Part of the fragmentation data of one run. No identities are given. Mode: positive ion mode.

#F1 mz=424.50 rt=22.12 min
(149.0224,10)
(171.1366,100)
(172.1399,14)
(195.1198,6)
(263.2378,5)
(279.2306,6)
(319.2733,5)
(385.3103,8)
(387.3244,15)
(389.3359,8)
(393.3182,6)
(399.3247,6)
(401.3361,8)
(403.3469,17)
(404.3145,5)
(405.3389,20)
(406.3339,7)
(407.3284,8)
(411.3281,14)
(412.3273,8)
(413.3351,11)
(414.3463,5)
(415.3384,9)
(417.3362,12)
(418.3449,5)
(419.3278,8)
(420.3281,12)
(421.3347,12)

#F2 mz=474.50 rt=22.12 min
(133.0912,38)
(223.1691,95)
(239.1485,39)
(279.2307,45)
(283.1748,63)
(377.3397,35)
(395.3513,33)
(405.3710,46)
(411.3278,33)
(413.3379,45)
(415.3575,49)
(417.3581,58)
(429.3397,55)
(431.3545,68)
(432.3553,39)
(433.3667,60)
(435.3684,38)
(439.3559,36)
(441.3683,35)
(447.3478,100)
(449.3619,58)
(451.3705,37)
(457.3637,56)
(459.3829,54)
(463.3620,52)
(464.3733,32)
(465.3627,66)
(467.3762,58)

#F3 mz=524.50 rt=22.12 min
(223.1686,13)
(279.2316,16)
(281.0501,18)
(281.2477,15)
(327.1995,13)
(391.3546,26)
(457.3826,15)
(465.3724,16)
(467.3895,26)
(475.3799,21)
(477.3922,13)
(483.3839,16)
(485.3958,31)
(491.3721,14)
(493.3902,15)
(501.3927,67)
(502.3961,26)
(503.4061,82)
(504.4099,40)
(505.3263,27)
(505.4169,16)
(507.3434,20)
(517.3832,33)
(518.3881,13)
(519.4006,39)
(520.4073,16)
(521.4171,100)
(522.4216,51)

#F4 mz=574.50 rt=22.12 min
(239.1649,19)
(279.2329,42)
(281.2472,38)
(503.4112,31)
(519.4080,21)
(521.4210,91)
(522.4243,41)
(539.4313,32)
(543.4437,21)
(550.6289,100)
(551.3697,55)
(551.6309,39)
(552.3757,25)
(553.3881,72)
(554.3933,31)
(555.3527,27)
(557.3630,73)
(557.4457,23)
(558.3640,31)
(559.3765,88)
(559.4693,35)
(560.3858,33)
(561.4075,93)
(561.4776,36)
(562.4084,33)
(562.4910,18)
(563.4215,37)
(565.4384,19)

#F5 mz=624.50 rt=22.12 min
(355.0702,33)
(573.4465,25)
(575.4637,27)
(589.4398,24)
(591.4596,35)
(593.4742,22)
(601.3859,42)
(601.4926,26)
(603.4027,36)
(603.5290,35)
(604.4152,24)
(605.4151,80)
(606.4157,37)
(607.4417,60)
(608.4441,32)
(609.4498,100)
(610.1848,44)
(610.4570,40)
(611.1872,23)
(611.4555,46)
(613.4332,32)
(615.3400,32)
(615.4423,50)
(616.3665,41)
(617.4518,63)
(618.4555,29)
(619.4761,52)
(621.4377,50)

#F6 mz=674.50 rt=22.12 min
(184.0732,69)
(495.2607,18)
(551.3267,15)
(607.3898,26)
(650.4413,46)
(651.4616,93)
(652.4620,33)
(653.2991,10)
(653.3950,12)
(653.4475,28)
(655.4026,17)
(656.5094,17)
(657.4169,23)
(657.5086,10)
(658.4213,10)
(659.3893,26)
(660.4116,9)
(661.4118,37)
(662.4149,13)
(663.4547,100)
(664.4587,55)
(665.4435,50)
(666.4318,15)
(667.4353,27)
(669.3979,18)
(670.4045,9)
(671.4071,25)
(672.5243,36)

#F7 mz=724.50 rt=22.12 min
(184.0747,100)
(185.0773,7)
(553.3019,6)
(627.3857,4)
(680.4412,15)
(681.4579,5)
(682.4487,6)
(701.4188,18)
(701.5638,99)
(702.4219,11)
(702.5684,48)
(703.4455,6)
(703.5773,52)
(704.5819,22)
(705.5015,9)
(706.4788,5)
(708.4893,8)
(709.4109,6)
(709.5118,4)
(713.4821,6)
(715.5413,8)
(716.5620,12)
(717.4571,4)
(717.5593,6)
(718.4796,9)
(719.5248,15)
(721.4835,11)
(722.4910,5)

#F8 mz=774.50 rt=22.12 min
(184.0750,54)
(708.4744,24)
(750.5170,28)
(751.5533,24)
(753.5432,26)
(754.5168,35)
(755.5463,36)
(757.5326,58)
(758.2193,29)
(758.5555,32)
(759.2287,38)
(759.5374,89)
(760.2067,22)
(760.5764,71)
(761.5985,76)
(762.5904,29)
(763.4827,34)
(763.5627,26)
(764.5407,28)
(765.5356,70)
(766.5232,43)
(767.5390,100)
(768.5530,48)
(769.4805,31)
(769.5618,38)
(770.4575,23)
(770.5313,50)
(772.5483,34)

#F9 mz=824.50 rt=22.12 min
(184.0769,44)
(307.2659,25)
(556.3729,28)
(575.5010,44)
(577.5135,25)
(800.5897,27)
(801.5795,53)
(802.5853,49)
(803.4890,80)
(803.6202,32)
(804.5206,35)
(804.6044,91)
(805.5455,60)
(805.6259,34)
(806.5789,52)
(808.5609,32)
(810.5486,59)
(811.5073,79)
(812.5185,46)
(813.5504,70)
(814.5574,90)
(815.5638,76)
(816.5726,100)
(817.5731,74)
(818.5881,58)
(819.5579,35)
(820.6128,28)
(822.5654,42)

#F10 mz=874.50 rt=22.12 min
(575.5016,55)
(576.5102,24)
(599.4993,74)
(600.5026,31)
(601.5182,24)
(603.5308,70)
(604.5356,34)
(627.5278,40)
(850.5627,18)
(851.5481,63)
(852.5468,52)
(853.5481,38)
(854.5409,29)
(855.5674,24)
(856.5727,26)
(857.5408,32)
(858.5831,20)
(859.5306,51)
(860.5356,31)
(862.5666,26)
(863.5720,34)
(866.5891,22)
(868.5961,17)
(869.5418,42)
(870.6154,73)
(871.5987,35)
(872.5419,59)
(874.4910,100)

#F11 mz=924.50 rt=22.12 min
(298.9940,20)
(625.5153,11)
(627.5361,49)
(628.5364,21)
(629.5405,11)
(889.5928,11)
(901.5128,100)
(902.5260,65)
(903.5320,35)
(903.6095,12)
(903.6863,12)
(904.5586,16)
(907.5235,13)
(908.5108,12)
(909.5510,30)
(910.5125,13)
(910.6019,14)
(911.4467,44)
(911.5382,22)
(912.5071,31)
(913.4802,11)
(913.5884,18)
(914.5742,11)
(914.6447,24)
(915.5356,11)
(915.6561,23)
(921.4954,15)
(922.6092,11)

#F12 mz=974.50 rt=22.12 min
(507.2910,21)
(523.2523,34)
(541.2633,20)
(543.2360,36)
(545.2353,23)
(950.5724,25)
(951.5198,21)
(951.6418,34)
(953.5949,38)
(955.7861,18)
(957.5927,37)
(958.6541,22)
(959.6721,17)
(960.5411,37)
(961.4566,26)
(962.7147,18)
(963.4771,100)
(964.4904,52)
(965.1087,21)
(965.4945,46)
(965.6234,20)
(965.7477,21)
(966.5041,22)
(967.6571,38)
(968.5586,18)
(969.5577,20)
(970.6041,19)
(971.6611,19)

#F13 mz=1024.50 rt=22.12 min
(543.2386,56)
(559.3821,41)
(561.2137,63)
(567.2959,43)
(569.2860,56)
(589.3134,40)
(597.3169,86)
(1002.6107,50)
(1003.6623,43)
(1006.7360,100)
(1007.5060,43)
(1007.5789,38)
(1007.6851,43)
(1008.7243,60)
(1009.5927,55)
(1010.6588,43)
(1011.5664,48)
(1011.6604,41)
(1011.6939,38)
(1013.5749,41)
(1015.7173,63)
(1016.5392,38)
(1016.6599,55)
(1017.4715,43)
(1019.6021,69)
(1019.6935,72)
(1021.7183,46)
(1022.5961,41)

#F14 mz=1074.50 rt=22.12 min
(543.2225,39)
(544.2335,17)
(549.3433,15)
(561.4061,15)
(577.3824,29)
(615.3347,21)
(616.3552,20)
(617.3546,33)
(635.3901,22)
(1053.5804,20)
(1053.6316,35)
(1055.6415,21)
(1057.5350,18)
(1059.6884,27)
(1060.5410,17)
(1061.6779,14)
(1062.7222,14)
(1063.6880,26)
(1064.6490,23)
(1064.8179,19)
(1065.4742,15)
(1065.7118,28)
(1067.6505,100)
(1067.7415,20)
(1068.6412,64)
(1069.6415,22)
(1070.7919,17)
(1072.6962,33)

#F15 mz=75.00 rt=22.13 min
(51.0222,9)
(52.8405,3)
(53.0012,16)
(53.0382,11)
(55.0531,3)
(57.0692,3)
(58.0278,6)
(58.8684,3)
(59.0481,100)
(59.3947,2)
(60.0429,16)
(60.0796,7)
(61.0282,9)
(65.0382,3)
(66.0409,4)
(67.0444,3)
(68.0490,2)
(69.0431,24)
(70.0632,6)
(72.0765,3)

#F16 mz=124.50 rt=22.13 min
(55.0541,14)
(58.0644,31)
(59.0489,100)
(60.0474,16)
(65.0387,78)
(67.0478,35)
(70.0639,14)
(72.0810,25)
(73.0646,61)
(74.0651,21)
(77.0382,44)
(78.0358,18)
(79.0541,29)
(91.0568,25)
(92.0519,18)
(93.0581,53)
(105.0669,22)
(106.0647,20)
(107.0719,46)
(108.0803,43)
(109.0101,24)
(109.0794,21)
(114.0909,28)
(118.0856,63)
(120.0818,22)
(121.0287,39)
(121.0881,27)
(122.0940,64)

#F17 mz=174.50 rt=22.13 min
(55.0533,6)
(57.0693,11)
(65.0375,6)
(67.0540,7)
(69.0682,6)
(73.0644,10)
(79.0532,6)
(81.0686,8)
(91.0527,9)
(93.0635,13)
(102.0898,16)
(107.0818,6)
(120.0764,6)
(121.0264,10)
(129.0673,6)
(131.0818,7)
(135.1070,14)
(149.0219,26)
(152.1400,7)
(156.0804,7)
(158.0990,14)
(158.1519,100)
(159.1557,16)
(163.0377,7)
(164.1408,8)
(170.0953,11)
(171.1395,7)
(172.1011,8)

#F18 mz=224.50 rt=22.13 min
(55.0549,17)
(67.0550,28)
(69.0699,15)
(79.0556,30)
(81.0701,27)
(91.0548,25)
(93.0707,54)
(95.0861,22)
(107.0862,33)
(109.1012,15)
(119.0860,20)
(121.0660,14)
(121.1014,27)
(131.0860,22)
(135.0817,31)
(135.1166,22)
(145.1028,16)
(149.0247,66)
(149.0982,33)
(163.1495,56)
(167.1057,17)
(187.1480,19)
(205.1600,100)
(206.1619,16)
(207.1725,26)
(217.1068,14)
(219.1754,14)
(220.1821,25)

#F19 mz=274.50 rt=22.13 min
(55.0540,3)
(57.0697,7)
(67.0531,8)
(69.0694,5)
(71.0853,4)
(81.0694,9)
(93.0698,3)
(95.0850,7)
(109.1002,4)
(121.0290,4)
(121.1020,4)
(123.1164,4)
(133.1017,3)
(135.1177,4)
(137.1313,4)
(147.1168,3)
(149.0235,100)
(150.0267,13)
(158.1548,12)
(201.0503,3)
(205.0858,6)
(245.2258,4)
(247.2450,3)
(251.2003,3)
(256.3013,6)
(263.2401,5)
(270.2806,58)
(271.2840,21)

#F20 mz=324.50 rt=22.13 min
(57.0696,11)
(67.0542,10)
(69.0702,10)
(71.0851,10)
(81.0697,14)
(95.0857,14)
(121.1012,16)
(139.1133,17)
(147.0823,11)
(185.1191,25)
(239.2386,15)
(241.1811,20)
(265.2516,11)
(270.2799,30)
(279.2331,12)
(281.2443,16)
(282.2500,9)
(295.2313,11)
(297.2795,12)
(304.3040,11)
(312.3646,100)
(313.2757,65)
(313.3698,21)
(314.2808,19)
(315.2541,34)
(319.2642,11)
(319.3028,13)
(320.2905,11)

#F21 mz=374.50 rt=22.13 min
(81.0703,17)
(95.0845,19)
(106.0837,23)
(121.1003,23)
(129.0516,20)
(133.0967,20)
(135.1168,24)
(149.0229,100)
(167.0350,18)
(247.2389,31)
(265.2498,71)
(319.2957,48)
(336.3254,32)
(337.3145,22)
(338.3377,18)
(339.2910,65)
(340.2928,21)
(340.3579,20)
(354.3354,63)
(355.0791,24)
(355.2888,21)
(357.2952,83)
(359.2802,27)
(363.3095,40)
(369.3479,25)
(370.3333,25)
(371.3222,20)
(372.3493,54)

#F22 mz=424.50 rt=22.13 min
(149.0227,10)
(171.1375,100)
(172.1411,14)
(185.1182,12)
(195.1218,5)
(315.2578,6)
(385.3109,8)
(387.3249,15)
(389.3359,10)
(391.3430,7)
(393.3294,9)
(399.3249,8)
(401.3372,11)
(403.3139,10)
(403.3547,11)
(404.3174,6)
(405.3409,23)
(406.3578,6)
(407.3309,6)
(411.3260,19)
(412.3276,6)
(413.3366,11)
(417.3383,15)
(418.3384,6)
(419.3412,12)
(420.3293,13)
(421.3405,14)
(422.3453,6)

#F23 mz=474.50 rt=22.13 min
(205.1605,28)
(223.1708,98)
(239.1506,31)
(279.2324,30)
(283.1771,38)
(403.3560,26)
(405.3674,27)
(411.3262,34)
(413.3430,29)
(415.3580,30)
(417.3685,35)
(429.3369,44)
(431.3565,48)
(433.3703,41)
(435.3670,26)
(439.3559,31)
(441.3711,28)
(447.3495,100)
(448.3534,36)
(449.3617,40)
(451.3763,27)
(457.3687,40)
(459.3850,31)
(463.3708,33)
(464.3732,32)
(465.3687,54)
(467.3775,37)
(469.3315,32)

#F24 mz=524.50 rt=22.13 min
(279.2341,17)
(281.0536,18)
(281.2483,13)
(327.2021,13)
(391.3576,25)
(457.3884,16)
(465.3755,19)
(467.3913,29)
(475.3851,21)
(483.3843,16)
(485.4016,31)
(486.4061,14)
(493.3923,16)
(501.3951,74)
(502.4005,29)
(503.4099,77)
(504.4152,39)
(505.3299,29)
(505.4200,17)
(506.3330,14)
(507.3464,21)
(515.3730,20)
(517.3849,36)
(518.3845,13)
(519.4047,39)
(520.4111,16)
(521.4201,100)
(522.4258,54)

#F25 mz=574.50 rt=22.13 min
(239.1657,20)
(279.2332,39)
(281.2487,27)
(503.4101,29)
(519.4084,19)
(521.4223,66)
(522.4246,28)
(537.4142,16)
(539.4358,21)
(550.6298,92)
(551.3727,54)
(551.6302,39)
(552.3787,25)
(553.3912,73)
(554.3931,31)
(555.3879,40)
(557.3627,78)
(558.3664,27)
(559.3771,79)
(559.4723,34)
(560.3818,34)
(560.4773,18)
(561.4071,100)
(561.4857,26)
(562.4174,30)
(562.4863,17)
(563.4185,40)
(571.4606,22)

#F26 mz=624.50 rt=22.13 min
(355.0690,26)
(573.4465,20)
(575.4647,23)
(589.4447,22)
(591.4630,27)
(601.3883,31)
(601.4894,23)
(603.4035,40)
(603.5219,30)
(605.4140,65)
(606.4219,32)
(607.4376,44)
(608.4458,25)
(609.4525,100)
(610.1878,33)
(610.4528,36)
(611.1832,20)
(611.4531,32)
(613.4334,31)
(615.3430,32)
(615.4445,41)
(616.3650,22)
(616.4502,22)
(617.4549,52)
(618.4559,23)
(619.4701,53)
(620.4663,23)
(621.4330,41)

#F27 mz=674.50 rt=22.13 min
(184.0744,56)
(495.2716,20)
(551.3336,19)
(607.3935,22)
(608.3959,13)
(650.4480,38)
(651.4562,69)
(652.4619,35)
(653.3004,9)
(653.4258,31)
(655.4174,18)
(656.4472,9)
(656.5118,12)
(657.4325,12)
(658.5167,10)
(659.4106,22)
(660.4599,9)
(661.4075,40)
(662.4067,14)
(663.4543,100)
(664.4590,54)
(665.4536,44)
(666.4492,21)
(667.4474,15)
(669.4030,15)
(670.5355,10)
(671.4125,19)
(672.5234,30)

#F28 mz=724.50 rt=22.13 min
(184.0742,97)
(185.0773,10)
(553.3026,5)
(680.4449,14)
(701.4130,15)
(701.5610,100)
(702.4324,7)
(702.5654,46)
(703.4149,5)
(703.5732,50)
(704.5746,25)
(705.4837,9)
(705.5818,6)
(707.4883,7)
(708.4872,8)
(709.4644,10)
(712.5630,5)
(713.5023,5)
(715.4778,11)
(715.5671,6)
(716.4803,6)
(716.5534,9)
(717.4427,5)
(717.5427,11)
(718.4779,11)
(719.4672,7)
(720.5475,6)
(722.5174,5)

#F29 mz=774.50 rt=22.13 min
(184.0749,67)
(307.2622,29)
(751.5014,52)
(753.5087,41)
(754.5303,51)
(755.5020,38)
(756.5670,26)
(757.5128,58)
(758.2187,55)
(758.5518,58)
(759.2391,29)
(759.4853,87)
(760.5633,97)
(761.5056,28)
(761.5766,70)
(762.5820,43)
(763.5448,46)
(765.5256,86)
(766.5200,43)
(766.6964,33)
(767.5421,100)
(767.6838,27)
(768.5401,56)
(769.5543,40)
(770.5312,57)
(771.5418,59)
(772.5172,37)
(774.4991,31)

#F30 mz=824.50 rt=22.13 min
(184.0729,61)
(575.4993,40)
(801.5771,22)
(802.5857,30)
(803.4910,74)
(803.5947,42)
(804.5686,100)
(805.5184,38)
(805.6008,53)
(806.6013,25)
(807.5234,30)
(809.5347,20)
(809.5782,20)
(810.5540,20)
(811.5160,78)
(812.5408,51)
(812.6008,20)
(813.5161,40)
(813.6030,33)
(814.5466,76)
(815.5480,47)
(815.6215,23)
(816.5732,72)
(817.5597,65)
(818.5873,37)
(819.5555,53)
(820.5292,20)
(822.5748,26)

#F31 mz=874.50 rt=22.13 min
(298.9898,26)
(575.5012,69)
(576.5089,28)
(599.5040,95)
(600.5064,33)
(601.5255,47)
(603.5370,89)
(604.5295,35)
(627.5364,31)
(629.5532,23)
(851.5408,100)
(852.5502,92)
(853.5473,57)
(854.5278,43)
(855.5535,71)
(856.5550,58)
(857.5344,72)
(858.5659,61)
(859.5377,53)
(860.5414,38)
(861.5490,40)
(863.5528,32)
(867.5374,26)
(868.5432,34)
(869.5740,49)
(870.6063,93)
(871.6057,74)
(872.5645,57)

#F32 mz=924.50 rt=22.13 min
(298.9948,20)
(625.5200,14)
(626.5239,13)
(627.5333,72)
(628.5372,23)
(629.5550,16)
(887.5642,22)
(901.5120,100)
(902.5341,53)
(903.5272,27)
(904.5746,41)
(905.5494,12)
(906.5339,13)
(907.5259,14)
(907.6570,14)
(909.5551,29)
(910.5352,12)
(911.4525,46)
(912.5293,24)
(913.4475,19)
(913.6405,13)
(914.4579,17)
(914.6150,32)
(915.4724,11)
(915.6602,24)
(916.5720,13)
(922.4700,12)
(924.5038,17)

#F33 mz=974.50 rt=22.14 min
(503.3000,34)
(505.3352,29)
(507.3172,40)
(523.2621,68)
(524.2663,38)
(531.3473,27)
(543.2350,58)
(545.2494,32)
(951.5417,54)
(952.5231,47)
(953.5722,45)
(953.6303,50)
(954.6324,38)
(956.6432,35)
(957.5978,41)
(958.6561,40)
(960.6476,42)
(961.4647,55)
(963.4823,100)
(963.5342,57)
(964.4899,72)
(965.4706,54)
(966.4844,31)
(969.5303,35)
(969.7982,28)
(970.3290,33)
(971.6035,31)
(972.6728,31)

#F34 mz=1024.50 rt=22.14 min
(503.3188,40)
(533.3679,34)
(541.2723,35)
(561.2111,59)
(561.4217,35)
(571.3195,39)
(577.3843,100)
(579.3771,54)
(581.2650,32)
(587.3140,41)
(597.3333,32)
(615.3269,33)
(1001.6914,34)
(1002.2042,35)
(1004.5897,48)
(1005.5332,43)
(1005.7481,32)
(1009.5518,46)
(1009.7022,35)
(1010.5864,41)
(1011.5907,72)
(1012.5551,45)
(1013.6522,61)
(1016.6449,46)
(1017.4803,39)
(1017.6379,45)
(1018.7000,53)
(1022.7783,39)

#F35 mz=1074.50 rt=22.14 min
(521.4174,28)
(543.2385,59)
(550.3549,22)
(556.4426,31)
(559.3739,27)
(561.4043,25)
(563.2123,20)
(577.3969,47)
(578.3913,29)
(615.3392,38)
(616.3669,46)
(653.2939,24)
(1049.4589,20)
(1052.6088,27)
(1053.6500,29)
(1055.5500,26)
(1058.1692,20)
(1060.6560,22)
(1062.6205,30)
(1063.5990,23)
(1063.6917,35)
(1066.5232,24)
(1066.7218,27)
(1067.6625,64)
(1068.6469,100)
(1069.6609,25)
(1070.2772,37)
(1071.2930,20)

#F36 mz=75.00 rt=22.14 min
(50.0130,2)
(51.0228,8)
(52.0266,3)
(53.0018,14)
(53.0380,7)
(55.0533,9)
(57.0547,4)
(58.8699,4)
(59.0491,100)
(60.0450,31)
(61.0277,9)
(61.0443,2)
(63.0204,4)
(65.0373,4)
(67.0537,2)
(69.0438,18)
(70.0633,10)
(72.0436,3)
(72.0813,3)

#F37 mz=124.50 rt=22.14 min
(58.0635,37)
(59.0473,100)
(60.0431,19)
(61.0268,21)
(65.0382,66)
(66.0427,18)
(67.0492,28)
(72.0793,44)
(73.0631,48)
(77.0379,31)
(79.0531,25)
(80.0492,20)
(81.0681,18)
(91.0525,34)
(93.0569,70)
(100.0739,20)
(106.0648,26)
(107.0713,32)
(108.0779,54)
(109.0097,39)
(114.0900,24)
(116.0638,17)
(118.0830,83)
(119.0835,26)
(120.0809,31)
(121.0294,33)
(121.0874,19)
(122.0944,49)

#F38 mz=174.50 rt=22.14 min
(57.0688,10)
(59.0490,8)
(73.0638,10)
(91.0544,5)
(93.0624,8)
(102.0897,16)
(105.0712,5)
(107.0831,5)
(117.0641,8)
(121.0918,6)
(133.1006,5)
(134.0954,7)
(135.1050,13)
(139.0744,5)
(149.0244,26)
(150.0301,7)
(150.1259,5)
(151.1095,6)
(152.1436,10)
(156.0819,7)
(158.0943,11)
(158.1541,100)
(159.1562,11)
(163.1390,9)
(170.0946,9)
(171.0986,5)
(171.1400,6)
(172.1011,6)

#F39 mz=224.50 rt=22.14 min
(55.0550,15)
(67.0544,26)
(79.0546,31)
(81.0700,24)
(91.0546,24)
(93.0705,52)
(95.0865,19)
(105.0717,13)
(107.0862,32)
(109.1016,13)
(119.0874,16)
(121.1022,23)
(131.0867,17)
(133.1011,22)
(135.0812,31)
(145.1010,22)
(149.0246,59)
(149.0967,31)
(161.1351,13)
(163.1492,61)
(167.1087,14)
(187.1507,18)
(189.1631,13)
(205.1594,100)
(206.1626,21)
(207.1734,29)
(217.1051,14)
(220.1822,23)

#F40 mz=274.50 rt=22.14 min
(57.0697,7)
(67.0540,6)
(69.0702,4)
(71.0857,5)
(81.0700,8)
(83.0854,3)
(93.0689,2)
(95.0860,8)
(107.0839,3)
(109.1008,4)
(119.0854,3)
(121.0287,3)
(121.1009,3)
(123.1175,3)
(133.1014,3)
(135.1167,3)
(137.1320,4)
(149.0235,100)
(150.0272,13)
(158.1547,10)
(205.0864,6)
(245.2256,3)
(251.2031,4)
(256.3002,4)
(261.2259,3)
(263.2381,6)
(270.2804,57)
(271.2838,16)

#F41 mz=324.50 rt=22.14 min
(69.0705,16)
(71.0849,12)
(95.0851,18)
(121.1005,18)
(133.0990,12)
(139.1129,19)
(147.0802,19)
(149.0243,13)
(185.1174,39)
(239.2375,19)
(241.1803,38)
(270.2799,26)
(279.2310,13)
(281.2417,25)
(295.2256,12)
(297.2763,24)
(304.3013,24)
(305.2462,17)
(307.2584,20)
(309.2403,22)
(310.2894,12)
(312.3622,100)
(313.2741,84)
(313.3658,29)
(314.2802,14)
(315.2555,35)
(316.2661,17)
(319.2890,24)

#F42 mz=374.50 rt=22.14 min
(81.0692,18)
(106.0852,23)
(121.1010,21)
(129.0544,22)
(133.1020,18)
(135.1171,18)
(149.0231,100)
(161.1337,16)
(167.0320,20)
(175.1480,17)
(247.2439,24)
(265.2548,55)
(319.2996,25)
(336.3257,34)
(338.3380,23)
(339.2888,64)
(340.3589,32)
(343.2652,29)
(354.3392,40)
(357.3004,53)
(358.3045,22)
(361.2924,21)
(363.3145,32)
(368.3123,17)
(368.3905,16)
(369.3503,26)
(371.3168,18)
(372.3470,47)

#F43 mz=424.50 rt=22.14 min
(133.0950,8)
(149.0238,14)
(171.1389,100)
(172.1423,13)
(195.1241,8)
(371.3297,6)
(375.3255,6)
(385.3147,10)
(387.3287,22)
(388.3297,7)
(389.3374,15)
(391.3443,9)
(393.3265,10)
(399.3246,8)
(401.3389,16)
(403.3538,27)
(404.3625,7)
(405.3471,30)
(407.3271,8)
(411.3295,24)
(412.3323,7)
(413.3430,17)
(414.3444,7)
(415.3497,9)
(417.3421,16)
(419.3332,8)
(420.3384,14)
(421.3367,14)

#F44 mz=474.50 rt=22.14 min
(133.0936,27)
(223.1714,87)
(239.1520,40)
(279.2336,36)
(283.1788,50)
(389.3437,31)
(403.3595,32)
(405.3618,32)
(411.3294,39)
(413.3398,38)
(415.3584,33)
(417.3675,43)
(429.3430,50)
(431.3579,60)
(433.3692,45)
(439.3599,27)
(441.3696,30)
(445.3717,31)
(447.3515,100)
(448.3503,45)
(449.3660,42)
(451.3768,30)
(457.3676,45)
(459.3809,32)
(463.3763,40)
(464.3745,38)
(465.3672,56)
(467.3802,43)

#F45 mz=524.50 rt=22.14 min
(199.1697,16)
(223.1705,14)
(279.2332,18)
(281.0522,17)
(281.2491,19)
(391.3567,28)
(457.3954,14)
(465.3744,16)
(467.3898,27)
(475.3818,23)
(477.3941,16)
(483.3838,18)
(485.3982,37)
(493.3927,20)
(501.3946,79)
(502.3984,29)
(503.3146,14)
(503.4080,76)
(504.4143,43)
(505.3286,29)
(505.4234,19)
(507.3416,20)
(517.3835,32)
(518.3894,16)
(519.4043,37)
(520.4084,19)
(521.4202,100)
(522.4252,56)

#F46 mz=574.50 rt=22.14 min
(239.1639,21)
(279.2327,40)
(281.2482,29)
(503.4144,23)
(519.4070,18)
(521.4216,66)
(522.4252,26)
(537.4148,18)
(539.4314,26)
(550.6290,82)
(551.3722,46)
(551.6354,38)
(552.3780,22)
(553.3882,85)
(554.3916,33)
(555.3699,30)
(557.3616,78)
(557.4525,19)
(558.3658,29)
(559.3761,77)
(559.4694,33)
(560.3840,32)
(560.4723,27)
(561.4076,100)
(561.4814,27)
(562.4156,35)
(563.4277,35)
(571.4630,20)

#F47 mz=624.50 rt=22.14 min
(355.0719,27)
(573.4522,24)
(575.4675,27)
(589.4470,20)
(591.4656,29)
(593.4760,22)
(601.3905,36)
(603.4078,43)
(603.5276,25)
(605.4153,72)
(606.4168,32)
(607.4444,50)
(608.4502,25)
(609.4516,100)
(610.1851,39)
(610.4549,27)
(611.1867,27)
(611.4639,25)
(613.4434,25)
(614.4554,19)
(615.3463,32)
(615.4421,43)
(616.3697,32)
(617.4542,51)
(618.4601,23)
(619.4758,41)
(620.4548,31)
(621.4319,35)

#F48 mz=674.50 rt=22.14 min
(184.0756,56)
(429.0864,8)
(495.2686,16)
(551.3316,18)
(552.3477,8)
(607.3992,23)
(608.3954,13)
(650.4529,37)
(651.4634,60)
(652.4549,33)
(653.3027,10)
(653.4578,17)
(654.4720,10)
(655.4194,14)
(657.4263,20)
(658.4796,9)
(659.4138,19)
(661.4130,27)
(662.4169,11)
(663.4515,100)
(664.4613,47)
(665.4493,45)
(666.4479,23)
(667.3802,10)
(667.4451,13)
(669.3909,11)
(671.4191,21)
(672.5329,31)

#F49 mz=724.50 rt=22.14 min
(184.0735,100)
(185.0770,9)
(553.2999,7)
(680.4496,13)
(681.4494,6)
(682.4555,8)
(700.5522,6)
(701.4310,17)
(701.5633,89)
(702.4139,10)
(702.5635,48)
(703.4352,9)
(703.5764,52)
(704.4626,6)
(704.5799,22)
(705.4870,12)
(708.4773,8)
(709.5154,7)
(711.4271,5)
(712.6188,6)
(715.4689,9)
(716.5519,14)
(717.5087,11)
(718.4811,6)
(719.4785,8)
(719.5584,8)
(721.4732,9)
(722.4931,9)

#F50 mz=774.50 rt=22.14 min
(184.0730,51)
(307.2660,31)
(750.5132,22)
(751.5363,42)
(752.5260,23)
(753.5240,25)
(754.5173,49)
(755.4551,25)
(757.5197,45)
(758.2372,28)
(758.5679,42)
(759.2164,28)
(759.4833,51)
(759.5591,28)
(760.2202,30)
(760.5680,100)
(761.5847,40)
(762.5823,34)
(763.4969,41)
(765.5291,80)
(766.5212,33)
(766.6992,22)
(767.5527,90)
(768.5508,42)
(769.5306,59)
(770.5201,54)
(771.5221,42)
(772.5599,57)

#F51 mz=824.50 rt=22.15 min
(184.0725,35)
(520.3433,17)
(556.3632,27)
(575.5027,30)
(800.5746,33)
(801.5676,49)
(802.5964,29)
(803.4903,79)
(803.6142,37)
(804.5985,90)
(805.5677,100)
(806.5641,18)
(807.5626,33)
(808.5411,35)
(809.5283,40)
(811.5203,53)
(812.4979,19)
(813.5117,19)
(813.5999,52)
(814.5654,55)
(814.6489,24)
(815.5449,55)
(816.5818,60)
(817.5678,83)
(818.5793,34)
(819.5785,39)
(822.5683,25)

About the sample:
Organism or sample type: Homo sapiens
MS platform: TripleTOF 5600+
Material: serum
Method: SWATH positive mode
Clinical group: NASH with hepatocellular carcinoma
Dataset: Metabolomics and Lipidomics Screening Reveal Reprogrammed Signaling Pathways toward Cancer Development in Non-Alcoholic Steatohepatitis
